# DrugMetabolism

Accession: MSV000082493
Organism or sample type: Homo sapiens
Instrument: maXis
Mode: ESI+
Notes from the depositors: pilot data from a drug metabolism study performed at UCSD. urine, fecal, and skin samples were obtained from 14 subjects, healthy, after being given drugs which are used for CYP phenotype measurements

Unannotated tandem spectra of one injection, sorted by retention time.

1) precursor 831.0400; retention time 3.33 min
mass = [120.079,187.142,215.137,343.210,344.213,427.295,588.326,713.500,788.402,802.471]
rel = [19.5,34.4,79.2,100.0,39.9,37.5,18.0,20.7,25.4,17.3]

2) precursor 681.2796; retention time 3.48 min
mass = [299.137,300.139,318.152,322.916,420.276,496.659,617.165,622.036,649.257,650.267]
rel = [100.0,14.1,9.4,11.6,17.0,14.6,13.0,10.1,21.7,13.4]

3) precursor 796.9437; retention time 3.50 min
mass = [299.174,304.180,439.257,533.690,603.350,791.945,792.185,792.455,792.686,796.946]
rel = [30.5,28.0,27.5,28.5,25.0,30.0,47.0,56.0,24.5,100.0]

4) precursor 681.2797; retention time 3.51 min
mass = [299.137,300.145,347.103,360.126,411.149,429.170,441.334,470.385,530.213,649.243]
rel = [100.0,21.7,10.2,9.7,10.5,81.6,15.6,10.5,15.3,14.3]

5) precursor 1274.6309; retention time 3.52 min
mass = [1164.546,1184.584,1215.439,1242.421,1247.908,1257.788,1258.852,1269.556,1270.852,1274.634]
rel = [18.5,22.0,19.7,19.3,22.4,20.1,22.8,19.7,18.9,100.0]

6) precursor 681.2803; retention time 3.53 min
mass = [256.987,299.140,300.134,355.097,369.153,412.151,418.156,429.165,623.081,649.249]
rel = [13.4,82.0,20.0,13.4,14.1,17.7,15.1,100.0,14.1,23.6]

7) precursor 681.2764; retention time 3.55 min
mass = [227.083,299.139,300.145,301.127,429.164,490.906,513.756,569.795,621.378,649.260]
rel = [12.4,100.0,18.0,10.9,45.3,11.8,11.5,12.7,11.5,26.0]

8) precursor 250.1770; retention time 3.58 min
mass = [82.940,137.064,194.983,205.071,250.180]
rel = [9.0,5.8,6.0,6.9,100.0]

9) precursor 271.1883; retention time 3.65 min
mass = [174.904,195.145,203.045,209.954,224.994,229.984,254.245,256.153,256.257,271.188]
rel = [3.8,5.2,3.8,6.1,5.6,5.0,7.1,4.7,3.7,100.0]

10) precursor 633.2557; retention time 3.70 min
mass = [287.141,299.141,300.138,327.136,411.155,427.138,429.166,459.346,615.238,633.258]
rel = [5.3,40.7,9.4,10.4,5.5,8.7,7.4,7.5,5.8,100.0]

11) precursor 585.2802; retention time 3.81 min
mass = [297.123,298.120,299.141,439.214,457.398,462.202,463.213,512.238,569.242,583.257]
rel = [14.3,15.7,15.0,17.3,14.7,22.7,19.0,33.0,17.7,100.0]

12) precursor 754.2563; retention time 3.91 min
mass = [286.130,299.138,300.142,450.113,451.110,468.125,584.266,585.270,586.269,738.234]
rel = [18.6,97.4,15.2,32.3,9.5,24.9,100.0,47.9,9.9,10.9]

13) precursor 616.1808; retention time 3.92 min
mass = [229.918,333.952,393.973,455.996,464.190,498.155,555.780,557.164,614.232,616.177]
rel = [13.6,18.2,16.2,21.8,14.9,12.7,13.6,33.4,14.0,100.0]

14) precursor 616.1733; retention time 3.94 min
mass = [89.062,172.100,254.923,299.144,300.161,498.154,550.573,557.162,558.023,616.179]
rel = [10.0,9.5,10.6,14.6,9.5,10.8,9.3,11.7,8.7,100.0]

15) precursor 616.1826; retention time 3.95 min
mass = [287.135,320.936,373.171,443.360,475.998,498.149,540.001,557.169,558.011,616.178]
rel = [9.3,8.3,8.9,9.7,9.7,11.3,13.7,15.4,9.1,100.0]

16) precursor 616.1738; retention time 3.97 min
mass = [273.945,462.192,472.887,477.982,498.143,540.010,557.166,558.159,614.178,616.178]
rel = [15.4,18.8,15.8,17.7,18.4,18.4,16.5,21.7,19.8,100.0]

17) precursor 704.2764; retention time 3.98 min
mass = [166.059,299.146,407.156,408.152,418.138,443.027,453.047,562.037,643.957,644.013]
rel = [12.7,26.4,9.3,12.7,29.3,7.5,8.9,8.9,10.9,100.0]

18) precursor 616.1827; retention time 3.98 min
mass = [265.948,357.950,393.970,413.980,475.993,477.978,556.988,558.156,614.182,616.184]
rel = [13.5,14.8,22.4,13.5,30.0,13.1,15.9,14.8,13.5,100.0]

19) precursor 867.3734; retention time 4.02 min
mass = [352.752,437.183,453.120,453.168,454.172,455.168,456.161,796.082,825.162,843.899]
rel = [4.1,3.7,5.6,100.0,25.9,20.5,3.6,4.9,3.9,4.1]

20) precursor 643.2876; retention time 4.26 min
mass = [175.029,185.041,265.005,300.131,464.305,478.199,544.885,607.155,621.706,643.284]
rel = [17.1,16.3,20.9,16.3,16.0,18.2,14.8,16.3,14.8,100.0]

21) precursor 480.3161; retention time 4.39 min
mass = [216.987,308.974,309.305,320.190,339.290,340.291,355.148,390.173,462.314,478.359]
rel = [9.6,7.8,12.0,8.1,100.0,22.1,9.8,10.5,9.8,18.4]

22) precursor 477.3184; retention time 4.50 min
mass = [151.003,179.144,279.232,300.142,339.293,395.017,444.323,446.095,451.546,477.318]
rel = [11.6,13.6,9.1,21.0,15.9,10.8,9.6,9.9,11.0,100.0]

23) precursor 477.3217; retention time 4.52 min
mass = [143.074,151.108,163.147,377.209,397.165,416.158,420.698,425.343,468.262,477.318]
rel = [10.2,7.2,7.4,6.6,6.4,6.4,8.0,7.2,9.4,100.0]

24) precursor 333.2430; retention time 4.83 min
mass = [91.054,111.079,240.271,243.139,255.001,275.166,298.865,306.859,308.214,333.243]
rel = [23.5,25.0,19.8,25.0,27.9,19.1,16.2,25.7,14.7,100.0]

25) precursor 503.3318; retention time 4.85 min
mass = [209.082,241.032,245.145,283.190,306.903,382.301,387.332,454.300,501.317,503.334]
rel = [11.0,11.3,18.5,15.1,13.2,12.9,14.7,12.5,13.2,100.0]

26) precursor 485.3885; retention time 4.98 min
mass = [147.116,291.271,299.260,309.282,403.365,415.370,423.347,431.356,468.378,482.355]
rel = [59.7,51.9,51.9,63.6,100.0,55.8,92.3,58.5,61.1,53.3]

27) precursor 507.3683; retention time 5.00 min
mass = [171.079,173.090,179.145,281.105,317.200,339.254,340.251,379.256,505.348,507.374]
rel = [10.7,12.7,11.3,14.1,10.7,42.5,16.9,11.8,34.1,100.0]

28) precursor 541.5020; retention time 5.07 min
mass = [247.173,256.262,285.171,289.218,312.770,365.837,505.287,506.286,539.307,541.500]
rel = [7.8,15.3,10.3,15.1,8.4,13.6,8.0,12.9,9.3,100.0]

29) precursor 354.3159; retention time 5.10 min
mass = [93.037,102.038,147.085,225.206,295.298,309.169,313.291,331.303,332.305,335.289]
rel = [13.0,14.7,41.4,13.0,14.0,13.4,24.1,100.0,19.9,25.7]

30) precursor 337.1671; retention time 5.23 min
mass = [153.020,170.995,174.989,179.036,189.007,199.003,211.024,225.042,227.042,337.166]
rel = [11.1,12.8,10.4,8.5,15.9,13.3,9.0,27.6,11.7,100.0]
